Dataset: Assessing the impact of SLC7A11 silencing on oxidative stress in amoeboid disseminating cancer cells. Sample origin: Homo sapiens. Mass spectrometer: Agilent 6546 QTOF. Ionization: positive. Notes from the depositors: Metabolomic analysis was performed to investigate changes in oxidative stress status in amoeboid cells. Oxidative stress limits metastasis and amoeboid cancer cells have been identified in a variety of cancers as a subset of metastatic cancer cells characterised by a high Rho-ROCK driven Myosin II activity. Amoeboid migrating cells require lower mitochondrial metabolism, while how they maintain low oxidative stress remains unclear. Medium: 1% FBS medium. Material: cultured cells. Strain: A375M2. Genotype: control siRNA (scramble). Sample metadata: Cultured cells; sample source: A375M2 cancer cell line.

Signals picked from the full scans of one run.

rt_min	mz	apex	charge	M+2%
8.89	987.908	2.8e4	1	-
8.98	305.156	1.0e5	1	-
9.03	113.023	1.1e6	1	1
9.03	226.055	1.3e5	1	16
9.03	393.973	8.0e4	1	4
9.03	399.106	6.0e4	-	-
9.03	177.054	5.9e4	2	-
9.03	353.980	3.6e4	1	-
9.03	358.003	3.4e4	1	-
9.03	284.009	3.0e4	2	-
9.04	180.063	3.8e6	1	1
9.04	126.055	1.7e6	1	1
9.04	242.033	3.1e5	1	2
9.04	371.991	1.8e5	1	4
9.04	196.027	1.2e5	1	3
9.04	124.991	9.6e4	1	-
9.04	158.081	6.4e4	-	-
9.04	112.039	5.0e4	-	-
9.04	170.059	4.4e4	1	-
9.04	181.075	3.0e4	-	-
9.04	109.013	2.8e4	-	-
9.06	188.070	6.6e5	1	1
9.06	146.060	1.8e5	1	-
9.06	118.065	1.3e5	1	-
9.06	144.080	1.2e5	1	-
9.06	205.096	1.0e5	1	-
9.06	132.080	7.4e4	1	-
9.06	143.072	6.8e4	-	-
9.06	159.091	6.3e4	1	-
9.06	115.054	4.6e4	1	-
9.06	117.057	4.6e4	-	-
9.06	356.013	4.4e4	1	-
9.06	142.065	3.8e4	-	-
9.06	130.065	3.1e4	-	-
9.14	316.211	3.8e4	1	-
9.19	197.128	9.6e5	1	1
9.19	243.133	6.2e4	1	-
9.24	214.917	1.5e5	-	-
9.26	349.182	1.2e5	1	4
9.28	236.899	4.4e4	-	-
9.28	246.934	3.1e4	-	-
9.29	118.920	7.3e4	-	-
9.29	218.939	3.6e4	-	-
9.33	102.925	2.8e4	-	-
9.34	176.971	5.2e4	-	-
9.36	249.156	7.7e4	1	-
9.43	122.045	3.8e4	-	-
9.46	395.922	3.0e4	-	-
9.48	261.122	6.9e4	1	-
9.48	307.128	6.5e4	1	19
9.49	100.010	3.4e4	-	-
9.51	506.074	2.9e4	1	-
9.51	538.979	2.8e4	-	-
9.53	393.208	1.2e5	1	4
9.53	379.956	8.7e4	-	-
9.54	221.113	2.3e5	1	17
9.54	242.916	3.0e4	-	-
9.54	512.091	2.8e4	-	-
9.56	309.103	6.7e4	1	-
9.56	501.033	3.6e4	1	-
9.56	490.097	2.9e4	1	22
9.56	401.939	2.8e4	-	-
9.58	126.055	3.8e6	1	1
9.58	166.047	1.2e6	1	-
9.58	325.070	8.8e5	1	3
9.58	188.029	7.9e5	1	1
9.58	309.092	3.4e5	1	17
9.58	144.065	2.2e5	1	-
9.58	353.068	2.0e5	1	3
9.58	357.975	1.7e5	1	3
9.58	518.108	1.3e5	1	5
9.58	237.090	1.1e5	1	-
9.58	220.934	8.6e4	-	-
9.58	343.986	7.3e4	1	5
9.58	468.127	6.9e4	1	7
9.58	683.147	6.4e4	1	9
9.58	281.080	5.5e4	-	-
9.58	198.952	3.8e4	-	-
9.58	341.998	3.6e4	1	-
9.58	120.989	3.3e4	-	-
9.58	523.009	2.8e4	-	-
9.59	138.022	2.2e5	1	-
9.59	347.051	5.5e4	-	-
9.59	365.968	5.2e4	1	-
9.59	331.074	4.7e4	-	-
9.59	204.002	3.2e4	-	-
9.59	385.973	3.2e4	-	-
9.61	182.012	8.5e4	1	-
9.64	246.169	3.3e4	1	-
9.71	135.067	4.3e4	1	-
9.73	261.122	1.7e5	1	3
9.73	130.158	8.1e4	1	-
9.73	307.128	5.8e4	1	-
9.73	180.062	4.1e4	1	-
9.74	437.234	1.2e5	1	4
9.74	329.109	9.8e4	1	3
9.76	197.137	4.2e4	-	-
9.78	243.133	5.4e4	1	7
9.78	772.094	3.8e4	1	11
9.79	197.128	7.7e5	1	1
9.79	265.115	1.1e5	1	3
9.79	304.095	5.4e4	1	6
9.79	602.148	3.3e4	1	13
9.81	558.185	1.2e6	1	8
9.81	580.166	4.0e5	1	9
9.81	181.096	9.2e4	1	-
9.81	229.100	6.3e4	1	-
9.81	483.152	5.3e4	1	8
9.81	596.134	4.8e4	1	13
9.81	298.569	4.2e4	1	-
9.81	201.068	3.8e4	1	5
9.81	611.483	3.8e4	1	-
9.81	275.105	3.7e4	1	-
9.83	362.240	1.2e5	1	3
9.83	669.488	2.9e4	1	-
9.89	319.172	6.1e4	1	-
9.93	481.260	1.2e5	1	6
9.94	174.185	6.0e4	1	-
9.94	218.939	3.2e4	-	-
9.96	246.934	3.0e4	-	-
10.04	215.125	3.0e4	-	-
10.11	525.286	1.1e5	1	5
10.26	569.312	1.1e5	1	7
10.26	181.096	8.1e4	1	-
10.26	229.100	6.5e4	1	5
10.29	475.324	1.2e5	1	6
10.33	318.141	2.4e5	1	3
10.33	257.149	2.0e5	1	3
10.34	211.143	1.4e6	1	1
10.34	143.081	9.9e4	1	-
10.34	155.081	3.4e4	-	-
10.39	613.338	9.1e4	1	9
10.48	211.143	9.3e5	1	-
10.48	257.149	1.1e5	1	6
10.48	169.096	9.6e4	1	-
10.48	155.081	5.8e4	1	-
10.53	657.365	7.1e4	1	9
10.53	340.177	3.8e4	2	-
10.54	475.324	2.8e5	1	5
10.64	701.390	4.6e4	1	-
10.64	362.190	3.4e4	2	-
10.68	318.141	2.7e4	1	-
10.71	120.055	1.0e5	1	-
10.74	384.203	3.3e4	2	-
10.89	372.121	1.1e5	1	7
10.94	318.141	2.2e5	1	-
10.94	257.148	6.8e4	1	-
10.94	279.130	6.0e4	1	-
10.94	155.081	5.3e4	1	-
10.94	296.159	3.6e4	-	-
10.96	211.143	8.3e5	1	1
10.96	169.096	1.1e5	1	-
10.98	326.116	3.8e4	1	-
11.03	394.103	4.0e4	-	-
11.06	300.336	6.7e4	1	-
11.11	296.159	6.2e4	1	-
11.11	318.141	6.2e4	-	-
11.14	211.143	1.1e6	1	1
11.14	279.130	1.4e5	1	-
11.14	257.148	9.0e4	1	-
11.14	143.081	7.3e4	-	-
11.19	304.210	3.7e4	-	-
11.34	273.166	5.1e4	1	-
11.38	318.141	4.4e4	1	-
11.53	188.070	3.3e4	-	-
11.58	335.100	6.3e4	1	-
11.61	412.861	2.8e4	-	-
11.63	214.917	1.5e5	1	-
11.63	236.899	5.1e4	-	-
11.63	102.925	2.8e4	-	-
11.64	196.907	1.1e5	-	-
11.64	176.970	6.2e4	-	-
11.64	390.880	5.7e4	-	-
11.66	360.121	3.5e5	1	5
11.66	382.102	2.1e5	1	7
11.66	158.960	7.3e4	-	-
11.66	118.920	7.1e4	-	-
11.68	126.054	3.3e4	1	-
11.71	188.070	5.7e4	1	-
11.71	284.138	4.4e4	1	-
11.71	330.143	3.3e4	1	-
11.71	352.125	3.3e4	-	-
11.73	245.127	4.7e5	1	2
11.73	299.109	1.1e5	1	-
11.73	291.132	1.1e5	1	5
11.73	119.072	8.2e4	1	-
11.73	118.065	3.4e4	-	-
11.83	247.104	7.8e4	1	-
11.89	200.142	4.1e4	1	-
12.04	324.049	6.0e4	1	-
12.09	353.220	1.7e5	1	-
12.09	162.127	5.0e4	-	-
12.09	244.156	2.9e4	-	-
12.21	245.127	6.1e5	1	2
12.21	313.114	1.6e5	1	-
12.21	119.072	9.9e4	-	-
12.21	291.132	7.8e4	1	-
12.21	118.064	3.4e4	-	-
12.28	185.113	4.6e4	-	-
12.35	328.330	5.3e4	1	-
12.35	331.207	3.6e4	1	-
12.48	399.197	1.3e5	1	-
12.55	318.140	6.9e4	1	-
12.56	367.235	3.0e5	1	5
12.56	190.085	6.1e4	-	-
12.56	294.183	4.6e4	1	-
12.56	229.139	3.4e4	-	-
12.56	176.142	2.8e4	-	-
12.56	322.178	2.7e4	-	-
12.58	243.278	3.0e5	1	-
12.58	226.251	6.0e4	1	-
12.60	372.150	4.4e4	1	-
12.60	1277.794	3.0e4	-	-
12.61	425.382	1.4e5	1	4
12.61	1022.638	2.7e4	-	-
12.63	298.319	1.2e5	1	-
12.63	443.187	5.9e4	1	-
12.63	1022.438	2.9e4	-	-
12.65	1136.152	2.8e4	-	-
12.66	1135.818	2.9e4	-	-
12.88	443.187	3.0e4	1	-
13.20	460.353	1.5e5	1	8
13.23	355.329	3.8e5	1	-
13.36	389.248	2.8e4	1	-
13.55	287.304	1.0e6	1	2
13.55	270.277	7.0e4	1	-
13.55	346.256	6.7e4	1	-
13.58	357.345	4.2e5	1	4
13.58	375.356	5.4e4	1	-
13.60	269.134	4.7e4	1	-
13.63	328.161	4.3e5	1	2
13.70	357.085	2.7e4	1	-
13.71	341.350	5.4e4	1	-
13.73	446.215	5.5e4	1	-
13.76	493.013	2.3e5	1	19
13.85	333.249	3.7e4	1	-
13.95	266.171	3.0e4	1	-
14.05	471.217	3.4e4	1	8
14.30	447.290	3.0e4	1	-
14.41	536.279	4.9e4	1	7
14.43	444.356	7.9e4	1	4
14.43	453.377	3.1e4	1	-
14.46	242.283	4.8e4	1	-
14.55	359.325	1.1e5	1	-
14.60	648.223	2.7e4	1	-
14.68	368.325	4.3e5	1	3
14.78	406.200	1.5e5	1	5
14.78	550.430	4.9e4	1	10
14.81	320.256	1.3e5	1	-
14.81	147.080	4.7e4	1	-
14.83	336.251	5.7e4	1	-
14.85	345.085	2.8e4	1	-
14.95	313.356	3.5e4	1	-
14.96	274.273	6.2e4	1	-
14.98	355.366	5.1e5	1	4
14.98	338.340	6.9e4	1	5
15.00	301.283	2.9e4	1	-
15.01	257.134	1.8e5	1	4
15.01	213.145	1.0e5	1	-
15.03	423.367	1.7e5	1	5
15.03	318.299	4.3e4	1	13
15.03	340.280	2.9e4	1	-
15.08	523.177	8.2e4	1	-
15.13	339.372	1.8e6	1	3
15.13	322.345	2.7e5	1	3
15.18	249.220	4.1e4	1	-
15.20	505.332	3.5e4	1	7
15.20	331.247	2.7e4	1	-
15.21	399.197	4.2e4	-	-
15.46	288.288	5.0e4	1	-
15.46	397.181	3.4e4	1	-
15.46	250.176	3.1e4	1	-
15.48	648.224	3.5e4	1	-
15.51	261.223	6.1e4	1	-
15.51	501.387	4.4e4	1	9
15.51	357.145	2.8e4	-	-
15.58	301.074	2.9e4	1	-
15.61	435.152	2.8e4	-	-
15.70	288.288	4.3e4	1	-
15.71	214.252	1.6e5	1	2
15.75	648.224	2.0e5	1	8
15.75	664.198	3.7e4	1	17
15.78	431.092	4.8e4	1	8
15.78	453.074	3.8e4	1	9
15.81	230.247	1.1e5	1	-
15.85	322.272	5.2e4	1	-
15.86	381.186	2.7e4	1	-
15.95	273.090	3.7e4	1	-
15.95	355.330	3.3e4	1	-
16.08	342.371	6.2e4	1	-
16.08	272.257	2.7e4	1	-
16.11	158.153	9.2e4	1	-
16.16	273.108	3.4e4	1	-
16.20	225.147	1.6e5	1	2
16.20	247.129	6.6e4	1	-
16.30	325.320	3.0e4	1	-
16.33	265.103	5.2e4	-	-
16.35	412.351	2.0e5	1	5
16.35	434.333	5.9e4	1	-
16.36	342.371	3.3e4	1	-
16.41	340.356	3.7e4	1	-
16.46	368.326	3.0e5	1	4
16.46	390.307	2.8e4	1	-
16.48	265.103	5.6e4	1	-
16.50	342.372	3.3e4	-	-
16.50	326.376	3.3e4	1	-
16.50	339.153	2.9e4	1	-
16.51	309.129	8.1e4	1	-
16.53	253.263	2.0e5	1	-
16.53	382.341	9.7e4	1	5
16.60	337.124	4.7e4	1	-
16.61	214.252	1.8e5	1	-
16.68	309.129	7.1e4	1	-
16.68	270.314	5.0e4	1	-
16.68	482.393	3.3e4	1	8
16.68	300.288	2.9e4	1	-
16.70	342.371	4.2e4	1	-
16.73	311.145	1.3e5	1	3
16.76	339.336	1.2e6	1	3
16.80	287.084	6.1e4	1	12
16.81	372.119	2.8e4	1	-
16.85	340.355	5.3e4	1	-
16.85	381.278	2.9e4	-	-
16.86	553.387	7.9e4	1	-
16.86	537.392	6.0e4	1	11
16.86	316.320	3.9e4	1	-
16.88	282.278	3.3e4	1	-
16.90	367.208	4.1e4	1	-
16.93	333.166	2.9e5	1	4
16.93	311.184	7.0e4	1	-
16.93	255.121	4.9e4	1	-
16.93	355.148	4.5e4	1	10
16.93	237.111	3.4e4	1	-
16.93	209.116	3.3e4	1	-
16.96	340.364	3.0e5	-	-
16.96	342.371	3.8e4	1	10
16.98	339.336	1.9e7	1	4
16.98	270.278	3.3e5	1	2
16.98	114.091	1.7e5	1	-
16.98	321.325	8.4e4	1	3
16.98	128.106	4.7e4	1	-
16.98	308.293	3.4e4	1	-
17.00	226.252	1.2e5	1	2
17.00	266.283	7.3e4	1	-
17.00	297.288	4.6e4	1	-
17.00	268.262	4.1e4	1	-
17.00	112.075	4.0e4	1	-
17.00	280.299	3.9e4	1	-
17.06	374.325	8.5e4	1	-
17.08	466.398	3.9e4	1	-
17.11	451.162	5.0e4	1	6
17.13	449.146	2.7e4	1	-
17.15	304.299	5.7e6	1	3
17.15	212.236	3.1e5	1	-
17.15	242.283	1.3e5	1	-
17.20	258.278	5.9e4	1	-
17.26	412.319	8.6e4	1	5
17.26	426.367	4.5e4	1	-
17.31	342.371	7.2e4	1	-
17.33	344.314	5.5e4	1	-
17.35	437.192	2.8e5	1	5
17.35	453.165	1.3e5	1	11
17.35	415.210	7.3e4	1	6
17.38	464.383	6.3e4	1	7
17.41	434.333	4.5e4	1	-
17.41	617.246	4.2e4	1	-
17.41	359.145	3.9e4	1	-
17.43	340.355	6.9e4	1	-
17.48	268.298	6.2e4	1	-
17.50	266.283	2.0e5	1	-
17.50	395.166	3.1e4	1	-
17.51	113.059	2.8e4	-	-
17.55	323.145	1.3e6	1	3
17.55	241.142	1.3e5	1	-
17.55	269.137	9.1e4	1	-
17.55	135.080	7.3e4	1	-
17.55	163.074	6.6e4	1	-
17.55	181.121	6.1e4	1	-
17.56	107.085	8.5e4	1	-
17.56	209.116	5.7e4	1	-
17.56	453.171	5.1e4	1	7
17.56	195.101	3.6e4	1	-
17.61	321.129	6.7e4	1	-
17.61	417.142	5.7e4	1	6
17.63	409.181	4.3e4	1	-
17.68	388.340	3.1e4	1	-
17.68	919.474	2.9e4	1	19
17.71	285.093	4.5e4	1	5
17.73	307.075	3.4e4	1	-
17.75	298.345	1.5e5	1	4
17.75	257.114	1.4e5	1	4
17.75	399.147	1.1e5	1	5
17.75	377.165	4.1e4	1	8
17.76	411.197	7.2e4	1	5
17.76	235.132	4.7e4	1	-
17.85	342.371	3.3e4	1	-
17.86	539.207	6.7e4	1	8
17.88	315.155	3.2e4	1	-
17.88	310.234	3.1e4	1	-
18.06	963.501	4.0e4	1	19
